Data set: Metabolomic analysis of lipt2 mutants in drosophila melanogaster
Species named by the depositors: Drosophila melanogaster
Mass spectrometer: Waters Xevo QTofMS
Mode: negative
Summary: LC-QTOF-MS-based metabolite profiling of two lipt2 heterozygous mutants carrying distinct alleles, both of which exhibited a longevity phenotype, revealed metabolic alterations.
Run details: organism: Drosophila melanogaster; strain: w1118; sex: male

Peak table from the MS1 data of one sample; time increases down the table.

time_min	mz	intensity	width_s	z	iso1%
15.35	376.991	2.0e0	4	-	-
15.36	750.535	1.3e1	4	-	-
15.36	194.989	1.1e1	8	-	-
15.36	142.993	6.1e0	6	-	-
15.36	323.220	5.1e0	11	-	-
15.38	662.458	1.1e1	4	-	-
15.38	826.558	8.0e0	5	-	-
15.39	179.052	5.5e0	4	-	-
15.39	408.278	5.1e0	4	-	-
15.39	277.001	5.1e0	8	-	-
15.39	142.197	4.1e0	2	-	-
15.41	182.990	1.2e1	6	-	-
15.41	84.990	5.1e0	27	-	-
15.41	844.527	4.1e0	6	1	75
15.43	223.025	1.3e1	6	-	-
15.43	307.225	6.1e0	5	-	-
15.43	135.039	4.1e0	7	-	-
15.43	97.014	3.0e0	6	-	-
15.43	120.039	3.0e0	6	-	-
15.44	657.487	1.0e1	3	-	-
15.44	113.996	7.1e0	6	-	-
15.44	311.308	4.1e0	6	-	-
15.44	61.012	3.0e0	7	-	-
15.44	82.948	2.0e0	6	-	-
15.46	465.344	1.4e1	10	-	-
15.46	75.009	4.1e0	5	-	-
15.47	869.534	1.5e1	4	-	-
15.47	882.549	1.3e1	4	-	-
15.47	339.234	8.1e0	5	-	-
15.47	883.585	5.1e0	6	-	-
15.47	683.544	3.0e0	6	-	-
15.48	262.980	1.0e1	9	-	-
15.48	285.261	7.1e0	4	-	-
15.48	670.479	3.0e0	5	-	-
15.49	675.492	1.3e1	3	-	-
15.49	830.551	8.1e0	8	-	-
15.49	61.991	4.1e0	5	-	-
15.49	527.447	3.0e0	8	-	-
15.50	341.114	5.1e0	11	-	-
15.51	116.933	2.0e0	4	-	-
15.53	843.570	1.2e1	4	-	-
15.53	829.577	1.0e1	6	-	-
15.53	307.013	1.0e1	4	-	-
15.53	121.031	6.1e0	4	-	-
15.53	301.245	5.1e0	15	-	-
15.53	75.015	3.0e0	5	-	-
15.54	169.096	2.0e0	6	-	-
15.56	309.019	9.1e0	5	-	-
15.57	750.537	1.2e1	4	-	-
15.57	527.447	3.0e0	8	-	-
15.57	356.245	2.0e0	8	-	-
15.58	223.028	1.3e1	6	-	-
15.58	128.949	1.3e1	3	-	-
15.58	143.107	1.3e1	4	-	-
15.58	291.005	6.1e0	6	-	-
15.58	962.518	5.1e0	7	-	-
15.60	98.938	1.3e1	4	-	-
15.60	421.408	1.1e1	4	-	-
15.60	351.252	5.1e0	6	-	-
15.60	166.990	4.1e0	8	-	-
15.60	135.046	4.1e0	5	-	-
15.60	114.628	2.0e0	5	-	-
15.61	102.934	1.2e1	4	-	-
15.61	656.469	2.0e0	6	-	-
15.62	655.503	8.1e0	6	-	-
15.62	105.021	5.7e0	4	-	-
15.63	281.251	1.4e1	8	-	-
15.64	479.357	1.5e1	8	-	-
15.65	115.077	5.1e0	8	-	-
15.67	460.328	9.1e0	10	-	-
15.68	129.008	7.1e0	6	-	-
15.69	783.506	1.5e1	6	-	-
15.69	301.243	6.7e0	4	-	-
15.69	387.111	6.1e0	6	-	-
15.71	102.959	9.1e0	7	-	-
15.71	60.016	7.1e0	23	-	-
15.71	101.024	7.0e0	4	-	-
15.71	699.494	5.1e0	7	-	-
15.75	168.991	1.0e1	6	-	-
15.75	121.029	5.1e0	9	-	-
15.75	702.523	4.1e0	5	-	-
15.76	227.203	8.1e0	8	-	-
15.77	91.007	1.3e1	3	-	-
15.77	83.012	3.0e0	6	-	-
15.78	101.022	3.7e0	6	-	-
15.78	727.544	3.0e0	7	-	-
15.79	451.339	1.5e1	6	-	-
15.79	465.350	1.1e1	6	-	-
15.79	260.972	8.1e0	4	-	-
15.79	134.046	5.1e0	7	-	-
15.79	181.074	4.3e0	4	-	-
15.79	113.288	3.0e0	4	-	-
15.79	438.352	3.0e0	8	-	-
15.81	850.485	2.0e0	7	-	-
15.82	234.984	1.3e1	5	-	-
15.82	143.025	1.2e1	9	-	-
15.82	98.941	9.9e0	7	-	-
15.82	94.982	5.6e0	4	-	-
15.82	129.975	5.3e0	8	-	-
15.82	340.228	4.1e0	5	-	-
15.83	101.931	1.5e1	8	-	-
15.83	493.360	1.3e1	8	-	-
15.83	143.109	9.1e0	6	-	-
15.83	650.525	6.1e0	4	-	-
15.84	302.968	7.1e0	8	-	-
15.85	197.001	1.5e1	15	-	-
15.85	505.336	1.4e1	19	-	-
15.85	291.010	1.1e1	9	-	-
15.85	330.970	6.9e0	4	-	-
15.85	688.547	6.1e0	5	-	-
15.85	104.953	6.1e0	5	-	-
15.85	850.485	2.0e0	7	-	-
15.87	168.995	1.2e1	8	-	-
15.87	307.015	1.1e1	8	-	-
15.87	60.017	8.1e0	2	-	-
15.88	323.219	1.2e1	12	-	-
15.88	591.284	9.1e0	3	-	-
15.88	506.348	9.1e0	8	-	-
15.88	75.005	4.1e0	9	-	-
15.88	73.027	3.0e0	6	-	-
15.88	128.641	2.0e0	4	-	-
15.88	746.464	2.0e0	5	-	-
15.89	98.937	1.1e1	6	-	-
15.89	351.252	1.0e1	7	-	-
15.89	212.980	8.3e0	6	-	-
15.89	87.050	4.1e0	3	-	-
15.89	128.218	2.0e0	6	-	-
15.91	157.002	1.0e1	7	-	-
15.91	774.543	4.1e0	6	-	-
15.92	784.519	1.5e1	8	-	-
15.96	806.589	9.1e0	4	-	-
15.97	479.358	1.1e1	6	-	-
15.98	610.552	1.5e1	5	-	-
15.98	832.608	1.0e1	6	-	-
15.98	68.997	7.1e0	8	-	-
15.99	811.529	8.3e0	3	-	-
15.99	824.526	8.1e0	3	-	-
15.99	115.039	6.1e0	12	-	-
16.00	168.990	1.5e1	8	-	-
16.00	845.603	1.3e1	6	-	-
16.00	329.269	9.1e0	6	-	-
16.00	257.238	4.1e0	3	-	-
16.02	898.595	1.2e1	3	-	-
16.03	142.993	8.7e0	8	-	-
16.03	75.010	5.1e0	6	-	-
16.03	341.110	4.1e0	6	-	-
16.04	684.539	1.0e1	8	-	-
16.05	135.040	4.1e0	6	-	-
16.06	727.546	1.4e1	6	-	-
16.06	466.341	6.1e0	7	-	-
16.06	330.258	3.0e0	6	-	-
16.07	276.993	1.2e1	13	-	-
16.07	68.997	7.1e0	4	-	-
16.07	61.017	3.0e0	4	-	-
16.09	129.979	1.3e1	8	-	-
16.09	740.532	1.0e1	10	-	-
16.09	309.021	9.1e0	10	-	-
16.10	101.022	5.1e0	10	-	-
16.11	143.029	1.0e1	7	-	-
16.11	241.217	8.1e0	8	-	-
16.11	82.952	4.1e0	8	-	-
16.11	123.051	2.0e0	3	-	-
16.12	262.978	1.3e1	8	-	-
16.12	238.935	4.1e0	7	-	-
16.13	451.361	1.2e1	5	-	-
16.13	121.029	1.0e1	14	-	-
16.13	700.531	9.1e0	5	-	-
16.13	114.988	6.1e0	17	-	-
16.13	102.055	3.0e0	6	-	-
16.14	102.957	1.5e1	8	-	-
16.14	98.943	1.5e1	8	-	-
16.14	384.947	1.0e1	6	-	-
16.14	111.032	9.4e0	8	-	-
16.14	230.874	7.1e0	6	-	-
16.14	739.560	5.1e0	6	-	-
16.14	267.164	2.0e0	6	-	-
16.16	98.939	1.3e1	6	-	-
16.16	132.941	9.1e0	4	-	-
16.16	60.016	6.1e0	8	-	-
16.17	741.563	6.1e0	6	-	-
16.17	84.990	4.1e0	4	-	-
16.17	159.090	3.9e0	5	-	-
16.18	711.559	1.0e1	8	-	-
16.18	453.344	2.0e0	5	-	-
16.18	181.979	2.0e0	6	-	-
16.19	129.976	1.1e1	12	-	-
16.19	142.974	1.0e1	7	-	-
16.19	403.269	5.4e0	6	-	-
16.19	83.011	5.1e0	6	-	-
16.20	302.976	1.4e1	11	-	-
16.21	168.995	1.1e1	6	-	-
16.21	506.946	8.1e0	6	-	-
16.23	285.276	8.6e0	6	-	-
16.23	68.994	6.1e0	6	-	-
16.24	726.562	1.5e1	9	-	-
16.24	253.225	5.1e0	5	-	-
16.24	339.340	4.1e0	5	-	-
16.24	686.452	2.0e0	6	-	-
16.25	84.996	6.1e0	6	-	-
16.25	373.012	6.1e0	4	-	-
16.25	656.875	3.0e0	5	-	-
16.26	168.990	9.1e0	6	-	-
16.26	742.530	7.1e0	8	-	-
16.26	308.221	3.0e0	6	-	-
16.27	358.978	7.1e0	6	-	-
16.27	157.127	4.1e0	4	-	-
16.30	282.251	1.1e1	9	-	-
16.30	588.922	7.1e0	6	-	-
16.31	91.000	1.5e1	7	-	-
16.31	129.011	1.0e1	8	-	-
16.31	227.198	9.1e0	8	-	-
16.31	171.138	8.2e0	4	-	-
16.31	269.239	8.1e0	7	-	-
16.31	75.009	5.0e0	6	-	-
16.31	272.235	2.0e0	6	-	-
16.32	262.982	1.4e1	7	-	-
16.32	356.974	8.1e0	7	-	-
16.32	104.959	7.1e0	6	-	-
16.32	114.777	2.0e0	4	-	-
16.33	339.228	6.1e0	7	-	-
16.33	82.947	4.1e0	8	-	-
16.33	142.795	2.8e0	6	-	-
16.33	85.027	2.0e0	4	-	-
16.36	60.017	9.1e0	4	-	-
16.36	177.092	3.7e0	4	-	-
16.37	143.025	1.2e1	13	-	-
16.37	103.043	4.1e0	8	-	-
16.38	68.996	8.1e0	5	-	-
16.38	109.041	5.1e0	8	-	-
16.38	165.039	3.0e0	6	-	-
16.38	201.857	2.0e0	8	-	-
16.39	129.971	1.1e1	13	-	-
16.39	82.947	4.1e0	8	-	-
16.40	302.966	1.1e1	6	-	-
16.41	460.332	1.3e1	5	-	-
16.41	61.017	3.0e0	6	-	-
16.43	132.945	7.1e0	6	-	-
16.43	466.351	7.1e0	5	-	-
16.43	115.077	6.1e0	9	-	-
16.44	166.997	7.5e0	5	-	-
16.44	61.992	5.1e0	3	-	-
16.44	75.007	4.1e0	7	-	-
16.46	592.301	7.1e0	7	-	-
16.46	344.978	6.8e0	6	-	-
16.47	200.860	8.1e0	10	-	-
16.47	131.075	4.7e0	3	-	-
16.47	104.954	4.1e0	5	-	-
16.48	121.028	7.1e0	6	-	-
16.48	754.898	2.0e0	4	-	-
16.49	282.252	1.5e1	7	-	-
16.49	84.991	8.1e0	10	-	-
16.49	168.993	7.1e0	8	-	-
16.49	480.368	4.1e0	7	-	-
16.51	329.274	1.1e1	6	-	-
16.51	110.974	4.1e0	5	-	-
16.51	112.030	4.1e0	5	-	-
16.52	351.254	1.4e1	10	-	-
16.52	370.959	1.1e1	6	-	-
16.52	132.948	1.1e1	5	-	-
16.53	276.995	1.4e1	16	-	-
16.53	114.992	8.4e0	11	-	-
16.53	60.016	8.1e0	3	-	-
16.53	115.922	5.1e0	9	-	-
16.53	437.357	3.0e0	6	-	-
16.54	267.159	6.1e0	6	-	-
16.54	311.296	6.1e0	10	-	-
16.54	85.029	5.1e0	4	-	-
16.54	146.969	3.0e0	6	-	-
16.54	135.047	3.0e0	7	-	-
16.54	522.913	3.0e0	6	-	-
16.56	129.979	1.0e1	13	-	-
16.58	711.583	1.5e1	6	-	-
16.59	91.006	1.4e1	9	-	-
16.59	197.004	1.2e1	8	-	-
16.59	419.240	5.1e0	11	-	-
16.60	105.024	6.1e0	4	-	-
16.60	142.766	4.1e0	6	-	-
16.60	129.094	4.1e0	7	-	-
16.61	91.002	1.5e1	4	-	-
16.61	121.028	7.1e0	6	-	-
16.62	451.357	1.0e1	6	-	-
16.62	115.076	7.1e0	7	-	-
16.63	116.924	4.1e0	6	-	-
16.67	632.889	3.0e0	6	-	-
16.68	111.029	1.5e1	6	-	-
16.68	104.955	7.1e0	3	-	-
16.69	142.693	1.5e1	3	-	-
16.69	96.961	1.0e1	6	-	-
16.69	115.922	8.1e0	3	-	-
16.70	116.971	1.4e1	4	-	-
16.73	620.993	6.1e0	6	-	-
16.77	676.952	1.6e1	4	-	-
16.77	105.017	3.0e0	6	-	-
16.80	160.969	4.1e0	5	-	-
16.81	144.988	6.1e0	4	-	-
16.82	471.958	5.1e0	8	-	-
16.84	404.952	9.8e0	4	-	-
16.84	294.950	5.1e0	4	-	-
16.84	142.017	5.1e0	6	-	-
16.86	334.847	5.1e0	6	-	-
16.87	430.891	6.1e0	6	-	-
16.88	171.951	8.1e0	6	-	-
16.88	778.821	2.0e0	8	-	-
16.89	190.888	1.2e1	6	-	-
16.89	100.912	8.7e0	6	-	-
16.89	114.936	7.1e0	9	-	-
16.89	91.004	6.1e0	4	-	-
16.90	400.955	1.5e1	7	-	-
16.90	396.885	1.3e1	4	-	-
16.90	352.884	1.2e1	5	-	-
16.90	188.891	1.0e1	6	-	-
16.90	114.945	7.1e0	6	-	-
16.90	346.857	7.1e0	7	-	-
16.90	480.952	4.1e0	6	-	-
16.92	142.974	1.5e1	9	-	-
16.92	160.934	9.1e0	6	-	-
16.92	296.936	6.1e0	6	-	-
16.93	203.945	1.2e1	6	-	-
16.93	200.919	9.1e0	6	-	-
16.93	372.845	7.8e0	5	-	-
16.93	325.972	4.4e0	7	-	-
16.95	128.954	1.5e1	6	-	-
16.97	134.866	1.1e1	10	-	-
16.97	132.871	8.1e0	8	-	-
17.00	212.946	1.3e1	4	-	-
17.00	142.021	8.1e0	12	-	-
17.00	128.011	6.1e0	6	-	-
17.04	128.959	9.9e0	4	-	-
17.05	119.034	1.5e1	11	-	-
17.05	194.990	2.0e0	6	-	-
17.07	223.021	5.1e0	4	-	-
17.08	170.945	6.1e0	4	-	-
17.09	209.000	4.1e0	4	-	-
17.12	226.950	1.0e1	4	-	-
17.15	125.042	2.0e0	7	-	-
17.16	244.971	1.2e1	4	-	-
17.17	223.026	5.1e0	6	-	-
17.18	284.983	4.1e0	4	-	-
17.21	134.864	5.1e0	4	-	-
17.21	228.950	4.1e0	6	-	-
17.21	60.022	4.0e0	7	-	-
17.22	184.960	9.1e0	8	-	-
17.25	128.961	7.1e0	6	-	-
17.26	116.931	1.1e1	3	-	-
17.26	128.009	3.0e0	9	-	-
17.28	174.951	8.1e0	10	-	-
17.31	226.954	8.1e0	8	-	-
17.31	142.024	6.1e0	4	-	-
17.32	231.979	1.4e1	8	-	-
17.33	249.983	1.4e1	7	-	-
17.33	134.870	4.1e0	6	-	-
17.38	226.957	1.1e1	5	-	-
17.38	128.961	9.1e0	7	-	-
17.40	60.022	4.1e0	8	-	-
17.42	179.018	7.7e0	14	-	-
17.42	116.926	7.1e0	8	-	-
17.42	284.994	5.2e0	4	-	-
17.44	201.029	2.0e0	7	-	-
17.54	128.957	7.1e0	11	-	-
17.54	226.953	6.1e0	11	-	-
17.54	228.957	2.0e0	6	-	-
17.56	242.962	9.1e0	10	-	-
17.56	244.969	6.6e0	11	-	-
17.58	221.021	1.1e1	6	-	-
17.58	174.958	6.0e0	6	-	-
17.59	105.023	4.1e0	6	-	-
17.60	91.003	4.1e0	6	-	-
17.61	179.012	7.1e0	4	-	-
17.64	242.962	9.1e0	10	-	-
17.64	284.991	5.1e0	6	-	-
17.65	201.037	3.0e0	5	-	-
17.70	116.926	4.1e0	7	-	-
17.71	128.964	7.1e0	6	-	-
17.73	203.978	3.0e0	7	-	-
17.73	164.990	2.0e0	4	-	-
17.82	240.967	1.3e1	6	-	-
17.82	157.989	5.1e0	6	-	-
17.84	70.949	1.4e1	4	-	-
17.84	72.946	8.1e0	3	-	-
17.87	142.979	1.4e1	7	-	-
17.88	128.961	8.1e0	11	-	-
17.89	184.966	3.0e0	3	-	-
17.89	249.977	2.0e0	5	-	-
18.01	102.959	2.0e0	5	-	-
18.08	156.106	2.0e0	11	-	-
18.12	142.017	9.1e0	7	-	-
18.12	102.954	3.0e0	5	-	-
18.12	105.020	3.0e0	5	-	-
18.19	188.970	8.1e0	5	-	-
18.21	89.021	5.1e0	6	-	-
18.26	128.961	1.0e1	4	-	-
18.27	244.966	6.1e0	6	-	-
18.27	70.949	2.0e0	5	-	-
18.28	60.019	7.0e0	8	-	-
18.28	120.030	4.1e0	3	-	-
18.30	240.970	1.3e1	5	-	-
18.30	187.006	4.1e0	5	-	-
18.33	188.979	8.1e0	8	-	-
18.35	218.007	7.6e0	6	-	-
18.37	244.968	9.1e0	4	-	-
